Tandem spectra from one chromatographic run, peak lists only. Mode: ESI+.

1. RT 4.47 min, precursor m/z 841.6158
513.356: 100.0
514.358: 34.4
351.252: 27.1
397.272: 10.5
515.362: 6.6
352.253: 6.2
398.276: 3.8

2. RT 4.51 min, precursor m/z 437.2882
437.290: 100.0
281.174: 22.1
295.187: 14.7
321.205: 11.0
253.142: 10.6
282.176: 6.5
323.218: 4.9
322.211: 4.3
296.193: 3.5
435.316: 2.7
193.085: 2.1

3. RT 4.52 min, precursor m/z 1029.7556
373.233: 100.0
374.234: 21.8
161.057: 17.6
699.482: 14.6
557.380: 9.3
493.221: 8.9
495.345: 6.9
495.301: 6.0
700.487: 5.6
499.245: 4.9
558.384: 4.9
369.278: 4.8
375.241: 4.8
497.223: 4.5
281.135: 4.4
467.344: 4.3
370.281: 4.1

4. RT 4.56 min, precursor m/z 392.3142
392.314: 100.0
276.233: 12.5
245.225: 7.5
333.171: 4.8
193.085: 4.7

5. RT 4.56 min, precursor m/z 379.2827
379.285: 100.0
315.179: 4.7
377.188: 3.7
279.160: 3.4
297.179: 3.4

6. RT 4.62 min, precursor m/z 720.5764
379.283: 100.0
363.288: 42.7
364.285: 29.8
380.286: 23.7
365.288: 6.2
381.289: 3.4

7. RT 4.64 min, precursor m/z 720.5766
379.283: 100.0
363.288: 57.9
364.286: 32.1
380.286: 24.0
365.289: 6.7
381.288: 2.8
378.299: 2.4

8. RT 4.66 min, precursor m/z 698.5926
244.227: 100.0
241.217: 80.9
223.206: 32.0
325.275: 23.1
245.230: 20.6
205.196: 15.5
242.220: 13.0
357.300: 10.4
297.279: 6.6
339.290: 6.6
342.301: 6.5
380.284: 6.4
224.211: 6.2
326.278: 5.2
338.239: 5.0
381.288: 4.9
263.238: 4.8
363.289: 4.7
149.133: 4.6
323.296: 4.0
181.195: 3.8
379.280: 3.6

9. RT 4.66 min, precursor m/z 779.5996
423.309: 100.0
423.273: 62.6
424.312: 24.9
379.282: 21.7
424.280: 15.1
419.333: 10.0
418.330: 5.4
420.336: 5.3
380.286: 5.3
421.296: 3.5
425.313: 3.3
422.327: 3.0
307.191: 2.8
421.334: 2.6
425.280: 2.6
437.291: 2.5
211.131: 2.1

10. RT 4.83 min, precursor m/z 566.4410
397.310: 100.0
369.279: 59.2
355.262: 42.1
398.314: 28.0
337.253: 21.5
245.154: 21.2
370.281: 17.9
455.312: 15.4
356.267: 14.4
319.241: 14.0
259.175: 9.4
427.283: 8.9
213.165: 8.7
227.142: 7.9
338.259: 7.4
199.151: 6.4
175.149: 5.9
159.117: 5.7
387.289: 5.7
415.319: 5.5
225.163: 5.4
354.252: 4.9

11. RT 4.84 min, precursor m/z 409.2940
409.292: 100.0
250.179: 14.8
407.339: 11.8
406.334: 10.9
293.169: 6.3
407.239: 4.7
351.173: 4.4

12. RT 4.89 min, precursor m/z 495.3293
495.330: 100.0
269.136: 39.4
363.252: 31.9
493.350: 11.4
364.254: 8.9
492.403: 7.5
155.066: 4.8
197.080: 4.3
193.081: 3.5
270.146: 3.2
311.190: 3.1
493.289: 2.6

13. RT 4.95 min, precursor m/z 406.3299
406.331: 100.0
157.120: 15.9
311.194: 8.4
290.244: 8.2
293.183: 6.7
247.241: 6.1

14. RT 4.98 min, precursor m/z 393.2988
393.300: 100.0
351.250: 6.1
276.233: 3.6
355.264: 2.5
311.196: 1.9
273.186: 1.7
312.197: 1.7
254.249: 1.5
293.175: 1.4
277.232: 1.4
352.253: 1.3

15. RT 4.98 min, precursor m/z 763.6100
393.299: 100.0
392.314: 35.0
394.302: 25.2
395.304: 3.4

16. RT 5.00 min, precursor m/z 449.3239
449.325: 100.0
237.222: 45.0
254.248: 34.6
153.127: 30.8
219.212: 21.8
255.232: 21.0
407.279: 18.1
225.044: 14.3
163.150: 8.5
245.227: 8.3
220.216: 8.1
167.145: 7.8
238.225: 6.7
311.192: 6.2
264.235: 6.0
181.158: 5.9
195.096: 5.9
272.254: 5.6
171.137: 5.5
185.154: 5.4

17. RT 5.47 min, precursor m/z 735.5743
365.267: 100.0
366.270: 22.3
393.298: 19.7
367.273: 2.7
394.301: 2.7

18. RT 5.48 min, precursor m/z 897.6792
527.371: 100.0
528.375: 34.0
393.299: 13.8
411.288: 11.4
529.378: 6.1
394.302: 3.5
412.291: 2.6

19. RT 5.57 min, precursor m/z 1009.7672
611.429: 100.0
421.329: 87.8
612.431: 40.0
422.333: 22.7
613.440: 14.6
495.345: 11.6
565.376: 9.6
423.336: 3.9
566.382: 3.6
614.447: 3.1
420.344: 2.6
496.351: 2.5
357.277: 2.4
419.314: 2.1

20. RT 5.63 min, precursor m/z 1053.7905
465.355: 100.0
611.428: 33.6
466.358: 32.5
612.432: 14.9
613.443: 11.4
467.362: 5.0
614.441: 3.3
495.344: 2.6
467.333: 2.5

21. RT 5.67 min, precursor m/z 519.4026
517.372: 100.0
225.042: 69.8
519.399: 59.8
223.066: 56.8
299.068: 52.4
405.297: 31.5
226.042: 26.5
149.133: 25.4
239.164: 23.5
224.063: 21.5
181.082: 21.3
281.053: 19.6
361.276: 18.2
154.136: 15.0
208.026: 14.8
301.057: 14.8
171.136: 14.6
211.145: 14.6

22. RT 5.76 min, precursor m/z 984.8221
397.311: 100.0
398.315: 30.4
513.395: 13.4
355.264: 13.3
337.254: 12.5
338.343: 6.2
514.399: 5.2
399.318: 4.4
245.154: 4.1
356.267: 3.7
338.257: 3.4
319.243: 2.9

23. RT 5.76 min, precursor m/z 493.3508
493.353: 100.0
491.374: 30.9
351.252: 21.2
377.263: 9.1
197.117: 8.8
155.067: 7.5
352.252: 7.0
491.275: 5.9
295.191: 5.5
236.137: 5.4
281.174: 5.2
321.130: 5.0
193.085: 5.0
353.256: 4.7
293.131: 4.7
309.142: 4.6
337.232: 4.4

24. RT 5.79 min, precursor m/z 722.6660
338.342: 100.0
321.316: 25.8
339.346: 24.5
303.305: 14.7
251.237: 9.3
322.320: 6.6
149.133: 6.3
233.227: 4.5
397.311: 3.8
163.148: 3.7
304.309: 3.1
269.249: 3.0
184.170: 2.9
212.202: 2.8
156.139: 2.7
254.249: 2.7
198.186: 2.7
268.264: 2.6
226.217: 2.6
153.127: 2.6
167.144: 2.5
340.350: 2.5

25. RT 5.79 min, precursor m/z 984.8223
397.311: 100.0
398.314: 30.1
337.253: 16.5
355.264: 15.4
513.394: 11.8
415.322: 6.3
245.154: 5.9
338.343: 5.2
399.317: 4.5
514.398: 4.3
338.256: 4.1
356.267: 4.1
319.243: 3.4

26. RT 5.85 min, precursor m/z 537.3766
537.377: 100.0
269.136: 40.8
405.299: 22.1
534.420: 7.8
423.310: 7.5
406.302: 7.1
155.068: 5.5
270.141: 3.8
247.129: 3.3
535.417: 3.1
418.330: 2.4
149.134: 2.4
317.206: 2.2
321.242: 1.6
322.240: 1.6
219.210: 1.4
256.266: 1.2
153.126: 1.2
185.149: 1.2
369.276: 1.1
265.145: 1.0
479.335: 1.0

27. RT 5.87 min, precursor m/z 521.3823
521.383: 100.0
379.284: 61.6
380.287: 11.7
323.258: 6.2
404.315: 3.9
381.290: 2.1
407.316: 1.5

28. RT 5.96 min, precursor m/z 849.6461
479.335: 100.0
465.356: 39.6
480.338: 27.8
466.360: 12.1
481.342: 4.9
507.364: 3.4
407.312: 3.3
363.250: 3.1
253.141: 3.1
357.280: 2.0

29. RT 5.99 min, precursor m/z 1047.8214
399.326: 100.0
357.279: 41.7
400.330: 30.7
358.282: 11.3
339.268: 9.3
201.164: 7.7
401.333: 4.4
215.179: 4.3
175.148: 3.4
321.258: 3.2
161.133: 3.2
189.164: 3.1
243.211: 2.7
340.272: 2.7
289.217: 2.1
249.185: 2.1
317.247: 2.1

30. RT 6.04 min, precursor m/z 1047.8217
399.326: 100.0
357.279: 36.9
561.410: 28.2
653.477: 24.7
371.294: 22.1
400.329: 16.2
548.426: 13.0
358.284: 11.6
565.406: 11.1
535.397: 10.8
562.414: 10.6
201.164: 8.5
339.268: 8.1
519.405: 7.4
372.304: 7.3
281.174: 6.8
654.479: 6.4
181.085: 6.3
247.173: 6.2
683.483: 6.1
507.354: 6.0
549.424: 6.0

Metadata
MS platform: maXis
Preparation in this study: Chemically synthesized acyl ester mixtures; LC-MS/MS on Bruker maXis HD Q-ToF, Kinetex polar C18 column, water/acetonitrile with 0.1% formic acid gradient, positive mode.
Run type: standard
Material: synthetic acyl ester mixture with fatty acid C6:0
Method: LC-MS/MS, maXis Q-ToF, positive mode
Dataset: Synthetic mixtures of acyl esters
MassIVE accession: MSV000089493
